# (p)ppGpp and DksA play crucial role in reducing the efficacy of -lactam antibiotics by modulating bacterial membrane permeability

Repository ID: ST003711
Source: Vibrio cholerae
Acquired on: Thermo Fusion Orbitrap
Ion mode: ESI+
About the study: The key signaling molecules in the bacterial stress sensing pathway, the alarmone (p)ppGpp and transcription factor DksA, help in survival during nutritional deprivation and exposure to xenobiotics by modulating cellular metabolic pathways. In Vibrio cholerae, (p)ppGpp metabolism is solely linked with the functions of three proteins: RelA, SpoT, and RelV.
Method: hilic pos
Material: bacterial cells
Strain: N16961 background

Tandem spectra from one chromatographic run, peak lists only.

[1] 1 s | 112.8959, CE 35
# M/Z	Height
112.896	999
50.454	175
61.949	173
58.231	165
71.567	158
58.875	150
85.124	147
70.216	147

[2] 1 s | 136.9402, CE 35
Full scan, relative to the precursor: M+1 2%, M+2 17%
# M/Z	Height
81.070	999
50.923	737
68.985	693
108.095	674
56.915	646
124.082	636
113.911	621

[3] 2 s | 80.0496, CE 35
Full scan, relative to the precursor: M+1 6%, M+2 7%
# M/Z	Height
80.050	999
53.039	85

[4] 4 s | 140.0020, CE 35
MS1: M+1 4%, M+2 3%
# M/Z	Height
69.034	999
108.954	678
88.937	639

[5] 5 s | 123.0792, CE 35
# M/Z	Height
80.050	999
82.053	618
86.113	319
63.030	302

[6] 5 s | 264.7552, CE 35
# M/Z	Height
114.893	999
112.896	660
116.891	116
62.057	103
184.839	103
185.941	102
59.026	102
158.923	100
241.961	90

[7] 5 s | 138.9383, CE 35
# M/Z	Height
69.034	999
58.009	305
111.105	302
55.932	284

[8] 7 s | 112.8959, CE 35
# M/Z	Height
112.896	999
86.781	183
62.554	164
59.029	158
55.122	157
54.214	157

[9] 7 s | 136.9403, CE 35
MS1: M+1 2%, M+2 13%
# M/Z	Height
81.070	999
69.969	726
57.945	576
91.060	576
66.974	513

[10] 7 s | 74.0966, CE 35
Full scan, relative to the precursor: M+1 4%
# M/Z	Height
74.097	999
55.953	29

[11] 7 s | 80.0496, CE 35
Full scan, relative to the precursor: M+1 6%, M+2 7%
# M/Z	Height
80.050	999
53.039	96

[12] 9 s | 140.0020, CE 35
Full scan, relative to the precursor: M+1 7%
# M/Z	Height
69.034	999
52.231	458
92.658	454
62.963	447
70.619	436
103.414	433
101.403	413
127.726	381
136.573	379
83.816	374

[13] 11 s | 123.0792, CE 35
# M/Z	Height
82.053	999
80.050	832
61.983	300

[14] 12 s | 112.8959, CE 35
# M/Z	Height
112.896	999
93.852	182
79.335	167
67.356	162
66.121	157
61.107	140
57.517	139
61.503	138

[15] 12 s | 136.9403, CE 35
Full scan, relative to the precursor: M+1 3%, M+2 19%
# M/Z	Height
81.070	999
119.035	651

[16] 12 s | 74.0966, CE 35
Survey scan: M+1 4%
# M/Z	Height
74.097	999
60.111	30

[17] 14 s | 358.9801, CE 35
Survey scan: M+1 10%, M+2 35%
# M/Z	Height
116.053	999
88.022	519
358.981	433
229.974	215
112.896	155
59.990	86
261.957	80
126.022	78
54.024	77
173.844	73
267.091	72
193.141	71
231.171	70
133.047	66
287.040	65
114.884	65
153.105	62

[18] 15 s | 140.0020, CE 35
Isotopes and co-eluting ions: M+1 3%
# M/Z	Height
69.034	999
101.366	608
56.601	591
115.175	539
75.134	504
83.258	502
99.751	501
93.630	500
64.123	496
56.983	484
65.824	461
90.533	440

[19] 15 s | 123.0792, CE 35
# M/Z	Height
80.050	999
82.053	523
69.079	402

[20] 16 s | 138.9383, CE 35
# M/Z	Height
69.034	999
126.915	306
110.046	298
62.990	285
79.930	274

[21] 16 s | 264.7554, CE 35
# M/Z	Height
114.893	999
112.896	572
116.891	170
57.912	108
55.909	98
230.283	92
94.929	84

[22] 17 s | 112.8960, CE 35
# M/Z	Height
112.896	999
72.002	135
84.070	133

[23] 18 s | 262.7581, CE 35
# M/Z	Height
112.896	999
114.893	519
59.049	109
196.103	43
146.966	42
192.847	35
148.118	35

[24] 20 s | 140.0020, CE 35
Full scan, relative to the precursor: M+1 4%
# M/Z	Height
69.034	999
83.049	880
125.878	803
123.065	769
97.996	667
66.028	636

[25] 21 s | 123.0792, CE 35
# M/Z	Height
82.053	999
80.050	480
96.045	359
118.035	322

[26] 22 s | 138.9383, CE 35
# M/Z	Height
69.034	999
56.013	266
107.285	236
51.218	229
80.144	224
98.815	220
92.637	218
68.391	213
85.267	206
54.243	198

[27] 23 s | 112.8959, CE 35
# M/Z	Height
112.896	999
78.844	169
63.756	168
109.425	160
52.000	156
66.142	150
61.312	143
91.709	143
74.241	140

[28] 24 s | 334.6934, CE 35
# M/Z	Height
112.896	999
224.919	43
190.149	38
134.122	37
112.153	35
77.075	34
92.101	34
108.103	33
127.925	32

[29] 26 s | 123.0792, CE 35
# M/Z	Height
82.053	999
80.050	860
53.075	364
96.861	345
53.903	320

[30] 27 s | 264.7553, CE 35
# M/Z	Height
114.894	999
112.896	577
116.891	173
55.018	87

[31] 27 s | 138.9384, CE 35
# M/Z	Height
69.034	999
56.013	395
136.040	307
62.992	287

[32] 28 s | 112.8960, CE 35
# M/Z	Height
112.896	999
88.490	158
67.543	145
92.441	144
75.796	144
56.113	140
52.895	139

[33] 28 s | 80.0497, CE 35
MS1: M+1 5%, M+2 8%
# M/Z	Height
80.050	999
53.039	77

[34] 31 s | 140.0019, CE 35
# M/Z	Height
69.034	999
54.017	496
90.076	438

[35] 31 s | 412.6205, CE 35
# M/Z	Height
112.896	999
114.893	495
150.004	135
149.996	128
149.989	105
149.965	96
150.011	94
262.758	92
171.130	84
369.900	83
190.797	82
149.973	81
228.954	78
91.945	78
96.925	73

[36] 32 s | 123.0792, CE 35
# M/Z	Height
82.053	999
80.050	943
61.981	317
73.028	316

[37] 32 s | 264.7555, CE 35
# M/Z	Height
114.893	999
112.896	768
116.891	183
163.026	119
202.241	114

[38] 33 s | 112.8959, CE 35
# M/Z	Height
112.896	999
108.621	228
85.217	218
59.629	203
91.724	203
76.554	182
62.604	179
52.460	170
52.103	159

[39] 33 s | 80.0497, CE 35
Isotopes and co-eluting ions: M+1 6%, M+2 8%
# M/Z	Height
80.050	999
53.039	84

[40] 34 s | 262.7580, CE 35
# M/Z	Height
112.896	999
114.894	556
59.049	95
182.982	50
166.183	45
203.079	43
161.126	40
57.070	40
148.931	38
63.041	37

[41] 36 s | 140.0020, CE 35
# M/Z	Height
69.034	999
97.041	660
133.929	602
65.988	519

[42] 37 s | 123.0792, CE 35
# M/Z	Height
82.053	999
80.050	801
110.029	410
53.976	336

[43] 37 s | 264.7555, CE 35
# M/Z	Height
114.894	999
112.896	449
116.891	94
234.805	94
162.139	90
117.129	90
261.098	85
51.004	84
121.101	78

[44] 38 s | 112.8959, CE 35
# M/Z	Height
112.896	999
86.948	196
107.993	160
104.865	160

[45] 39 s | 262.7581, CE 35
# M/Z	Height
112.896	999
114.893	540
59.049	144
103.076	49
254.009	47
84.907	44
90.065	43
75.873	43
88.121	43
242.722	40
73.895	39
112.986	37

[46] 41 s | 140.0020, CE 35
# M/Z	Height
69.034	999
65.974	687
116.046	630
129.913	623

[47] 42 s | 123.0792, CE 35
# M/Z	Height
80.050	999
82.053	998
96.044	321
64.974	304

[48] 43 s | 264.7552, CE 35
# M/Z	Height
114.894	999
112.896	543
116.891	173
61.901	110

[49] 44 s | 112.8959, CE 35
# M/Z	Height
112.896	999
57.662	145
86.006	142
53.546	135
50.436	126

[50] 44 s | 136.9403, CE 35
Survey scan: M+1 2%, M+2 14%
# M/Z	Height
81.070	999
71.079	588

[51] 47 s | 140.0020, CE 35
# M/Z	Height
69.034	999
66.986	542
128.150	526
94.054	513
138.137	499
